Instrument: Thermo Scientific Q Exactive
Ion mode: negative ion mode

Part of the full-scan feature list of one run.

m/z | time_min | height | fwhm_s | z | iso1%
147.066 | 2.89 | 6.4e5 | 5 | - | -
209.045 | 2.89 | 5.9e5 | 4 | - | -
471.118 | 2.89 | 4.9e5 | 3 | 1 | 32
449.198 | 2.89 | 4.5e5 | 3 | 1 | 22
260.104 | 2.89 | 3.9e5 | 4 | - | -
105.989 | 2.89 | 3.7e5 | 20 | - | -
293.143 | 2.89 | 3.1e5 | 5 | - | -
407.265 | 2.89 | 2.4e5 | 4 | - | -
591.354 | 2.89 | 2.4e5 | 3 | - | -
263.140 | 2.89 | 2.2e5 | 3 | - | -
347.207 | 2.89 | 2.1e5 | 5 | - | -
357.061 | 2.89 | 1.6e5 | 4 | - | -
434.198 | 2.89 | 1.4e5 | 5 | - | -
532.285 | 2.89 | 1.3e5 | 1 | - | -
183.102 | 2.89 | 1.2e5 | 10 | - | -
438.232 | 2.89 | 1.2e5 | 4 | - | -
572.243 | 2.89 | 2.2e5 | 3 | - | -
206.082 | 2.89 | 2.0e5 | 5 | - | -
503.707 | 2.89 | 1.8e5 | 3 | 2 | 47
130.066 | 2.89 | 1.4e5 | 10 | - | -
464.248 | 2.89 | 1.2e5 | 5 | - | -
526.165 | 2.90 | 9.1e5 | 4 | 1 | 29
333.192 | 2.90 | 3.8e5 | 5 | 1 | 20
365.015 | 2.90 | 3.1e5 | 2 | - | -
425.154 | 2.90 | 2.2e5 | 3 | - | -
258.055 | 2.90 | 2.0e5 | 16 | - | -
436.216 | 2.90 | 1.6e5 | 5 | - | -
482.092 | 2.90 | 1.4e5 | 3 | - | -
160.044 | 2.91 | 3.0e5 | 5 | - | -
174.056 | 2.91 | 3.0e5 | 4 | - | -
228.044 | 2.91 | 1.4e5 | 6 | - | -
365.246 | 2.91 | 7.6e5 | 5 | 1 | 20
271.625 | 2.91 | 3.9e5 | 6 | 2 | 35
584.356 | 2.91 | 2.9e5 | 7 | 1 | 37
510.696 | 2.91 | 2.6e5 | 5 | 2 | 53
408.185 | 2.91 | 2.6e5 | 4 | - | -
412.217 | 2.91 | 2.3e5 | 4 | - | -
532.280 | 2.91 | 1.5e5 | 5 | - | -
178.027 | 2.91 | 1.2e5 | 4 | - | -
242.176 | 2.92 | 9.4e5 | 4 | 1 | 15
449.174 | 2.92 | 2.8e5 | 4 | - | -
342.097 | 2.92 | 2.8e5 | 4 | - | -
375.122 | 2.92 | 2.0e5 | 4 | - | -
343.142 | 2.92 | 1.7e5 | 3 | - | -
541.149 | 2.92 | 1.3e5 | 4 | - | -
511.704 | 2.92 | 9.2e5 | 4 | 2 | 61
319.176 | 2.92 | 4.1e5 | 6 | - | -
167.061 | 2.92 | 2.8e5 | 4 | - | -
662.279 | 2.92 | 2.8e5 | 5 | - | -
339.652 | 2.92 | 2.3e5 | 3 | - | -
340.660 | 2.92 | 2.2e5 | 4 | 2 | 47
628.362 | 2.92 | 2.1e5 | 5 | 1 | 29
342.134 | 2.92 | 2.0e5 | 3 | - | -
645.304 | 2.92 | 1.8e5 | 5 | - | -
331.143 | 2.93 | 6.4e5 | 4 | - | -
476.278 | 2.93 | 3.3e5 | 5 | - | -
229.156 | 2.93 | 2.6e5 | 9 | - | -
663.291 | 2.93 | 2.5e5 | 5 | 1 | 30
467.208 | 2.93 | 1.8e5 | 5 | - | -
526.293 | 2.93 | 1.8e5 | 5 | - | -
440.162 | 2.93 | 1.7e5 | 3 | - | -
496.268 | 2.93 | 1.5e5 | 5 | - | -
435.202 | 2.93 | 1.5e5 | 5 | - | -
317.126 | 2.93 | 1.3e5 | 3 | - | -
315.145 | 2.93 | 1.3e5 | 5 | - | -
569.271 | 2.93 | 1.3e5 | 4 | - | -
426.197 | 2.93 | 1.2e5 | 4 | - | -
317.161 | 2.93 | 5.1e5 | 11 | 1 | 17
643.289 | 2.93 | 4.2e5 | 5 | 1 | 32
604.324 | 2.93 | 3.4e5 | 7 | 1 | 37
204.066 | 2.93 | 3.4e5 | 12 | - | -
528.309 | 2.93 | 3.3e5 | 5 | 1 | 31
508.341 | 2.93 | 3.1e5 | 4 | 1 | 31
568.362 | 2.93 | 2.4e5 | 5 | - | -
338.121 | 2.93 | 2.0e5 | 4 | - | -
354.134 | 2.93 | 1.9e5 | 4 | 2 | 40
544.317 | 2.93 | 1.9e5 | 5 | - | -
149.001 | 2.93 | 1.7e5 | 11 | - | -
597.305 | 2.93 | 1.4e5 | 4 | - | -
342.598 | 2.93 | 1.4e5 | 4 | - | -
245.139 | 2.93 | 1.3e5 | 7 | - | -
661.276 | 2.94 | 8.8e5 | 5 | - | -
159.056 | 2.94 | 5.8e5 | 5 | - | -
98.025 | 2.94 | 5.6e5 | 60 | - | -
305.161 | 2.94 | 4.5e5 | 6 | - | -
485.092 | 2.94 | 4.3e5 | 5 | - | -
443.164 | 2.94 | 3.5e5 | 5 | 1 | 28
172.098 | 2.94 | 2.7e5 | 12 | - | -
462.989 | 2.94 | 2.4e5 | 5 | - | -
229.134 | 2.94 | 2.1e5 | 7 | - | -
146.028 | 2.94 | 1.8e5 | 9 | - | -
190.051 | 2.94 | 1.6e5 | 5 | - | -
460.270 | 2.94 | 1.6e5 | 5 | - | -
377.218 | 2.94 | 1.5e5 | 5 | - | -
245.093 | 2.94 | 1.3e5 | 6 | - | -
140.976 | 2.94 | 7.7e5 | 5 | - | -
142.973 | 2.94 | 7.4e5 | 5 | - | -
462.286 | 2.94 | 5.6e5 | 7 | 1 | 31
87.973 | 2.94 | 4.5e5 | 5 | - | -
197.973 | 2.94 | 4.0e5 | 5 | - | -
595.289 | 2.94 | 3.6e5 | 5 | 1 | 34
478.295 | 2.94 | 3.6e5 | 5 | 1 | 26
568.268 | 2.94 | 3.3e5 | 5 | - | -
99.009 | 2.94 | 2.6e5 | 22 | - | -
144.970 | 2.94 | 2.6e5 | 5 | - | -
544.269 | 2.94 | 2.5e5 | 5 | - | -
303.980 | 2.94 | 2.5e5 | 5 | - | -
123.949 | 2.94 | 2.1e5 | 4 | - | -
135.056 | 2.94 | 2.0e5 | 5 | - | -
331.644 | 2.94 | 1.9e5 | 4 | - | -
251.096 | 2.94 | 1.5e5 | 5 | - | -
540.330 | 2.94 | 1.3e5 | 4 | - | -
195.976 | 2.95 | 8.4e5 | 5 | - | -
685.201 | 2.95 | 5.5e5 | 5 | 1 | 40
632.301 | 2.95 | 5.0e5 | 5 | 1 | 32
351.102 | 2.95 | 4.4e5 | 6 | - | -
524.299 | 2.95 | 4.1e5 | 5 | 1 | 34
89.970 | 2.95 | 3.2e5 | 6 | - | -
248.979 | 2.95 | 3.0e5 | 5 | - | -
387.079 | 2.95 | 2.2e5 | 6 | - | -
504.310 | 2.95 | 2.0e5 | 4 | - | -
464.986 | 2.95 | 1.9e5 | 5 | - | -
250.976 | 2.95 | 1.9e5 | 4 | - | -
158.082 | 2.95 | 1.9e5 | 15 | - | -
299.985 | 2.95 | 1.7e5 | 4 | - | -
571.287 | 2.95 | 1.6e5 | 5 | - | -
552.330 | 2.95 | 1.5e5 | 5 | - | -
444.406 | 2.95 | 1.5e5 | 4 | - | -
239.032 | 2.95 | 1.4e5 | 14 | - | -
301.983 | 2.95 | 3.3e5 | 5 | - | -
231.077 | 2.95 | 2.8e5 | 10 | - | -
125.946 | 2.95 | 1.7e5 | 5 | - | -
354.986 | 2.95 | 1.4e5 | 6 | - | -
72.943 | 2.96 | 7.5e5 | 7 | - | -
193.979 | 2.96 | 6.0e5 | 6 | - | -
356.983 | 2.96 | 1.7e5 | 4 | - | -
409.986 | 2.96 | 1.3e5 | 4 | - | -
70.946 | 2.96 | 8.8e5 | 7 | - | -
498.264 | 2.96 | 2.4e5 | 6 | 1 | 28
460.992 | 2.96 | 2.0e5 | 5 | - | -
246.982 | 2.96 | 1.7e5 | 5 | - | -
131.035 | 2.97 | 2.1e5 | 11 | - | -
335.171 | 2.97 | 1.4e5 | 10 | - | -
502.273 | 2.98 | 1.4e5 | 9 | - | -
166.018 | 2.98 | 1.3e5 | 10 | - | -
241.073 | 3.00 | 2.0e5 | 13 | - | -
303.146 | 3.03 | 2.4e5 | 9 | - | -
201.802 | 3.04 | 6.5e5 | 4 | - | -
193.815 | 3.04 | 3.1e5 | 5 | - | -
158.847 | 3.04 | 2.5e5 | 3 | - | -
232.975 | 3.04 | 1.2e5 | 2 | - | -
95.025 | 3.05 | 6.8e5 | 35 | - | -
108.996 | 3.05 | 2.9e5 | 27 | - | -
224.068 | 3.05 | 8.6e5 | 12 | 1 | 10
132.868 | 3.05 | 2.2e5 | 26 | - | -
146.966 | 3.05 | 1.9e5 | 21 | - | -
240.099 | 3.05 | 1.7e5 | 12 | - | -
272.034 | 3.05 | 1.6e5 | 13 | - | -
264.008 | 3.05 | 1.3e5 | 13 | - | -
180.078 | 3.05 | 1.3e5 | 14 | - | -
134.865 | 3.05 | 1.3e5 | 23 | - | -
260.044 | 3.06 | 2.0e5 | 9 | - | -
155.866 | 3.06 | 2.6e5 | 16 | - | -
184.025 | 3.07 | 4.4e5 | 9 | - | -
178.051 | 3.07 | 2.6e5 | 13 | - | -
169.834 | 3.07 | 1.8e5 | 21 | - | -
341.033 | 3.07 | 1.4e5 | 21 | - | -
201.025 | 3.08 | 5.0e5 | 11 | 1 | 12
119.947 | 3.08 | 3.0e5 | 27 | - | -
216.051 | 3.08 | 1.9e5 | 10 | - | -
103.040 | 3.08 | 1.8e5 | 44 | - | -
305.056 | 3.08 | 1.7e5 | 20 | - | -
125.900 | 3.08 | 1.3e5 | 5 | - | -
220.971 | 3.08 | 2.0e5 | 18 | - | -
202.035 | 3.08 | 2.0e5 | 9 | - | -
214.988 | 3.08 | 1.7e5 | 9 | - | -
303.013 | 3.08 | 1.7e5 | 16 | - | -
114.936 | 3.08 | 1.3e5 | 17 | - | -
123.902 | 3.09 | 3.4e5 | 20 | - | -
113.022 | 3.09 | 1.7e5 | 18 | - | -
99.006 | 3.11 | 3.6e5 | 24 | - | -
92.975 | 3.11 | 2.4e5 | 38 | - | -
167.837 | 3.11 | 1.5e5 | 23 | - | -
173.004 | 3.11 | 7.8e5 | 27 | - | -
116.973 | 3.11 | 4.1e5 | 25 | - | -
156.991 | 3.11 | 2.8e5 | 41 | - | -
250.981 | 3.11 | 2.6e5 | 19 | - | -
164.839 | 3.12 | 3.9e5 | 11 | - | -
175.001 | 3.12 | 3.0e5 | 27 | - | -
132.886 | 3.13 | 1.8e5 | 8 | - | -
166.836 | 3.13 | 1.6e5 | 10 | - | -
172.958 | 3.13 | 1.5e5 | 40 | - | -
209.934 | 3.13 | 1.5e5 | 18 | - | -
184.927 | 3.13 | 7.6e5 | 11 | - | -
142.020 | 3.13 | 2.6e5 | 21 | - | -
122.025 | 3.13 | 1.3e5 | 8 | - | -
158.909 | 3.13 | 1.3e5 | 9 | - | -
128.892 | 3.14 | 4.0e5 | 9 | 1 | 15
166.984 | 3.14 | 1.5e5 | 22 | - | -
162.842 | 3.15 | 4.3e5 | 12 | - | -
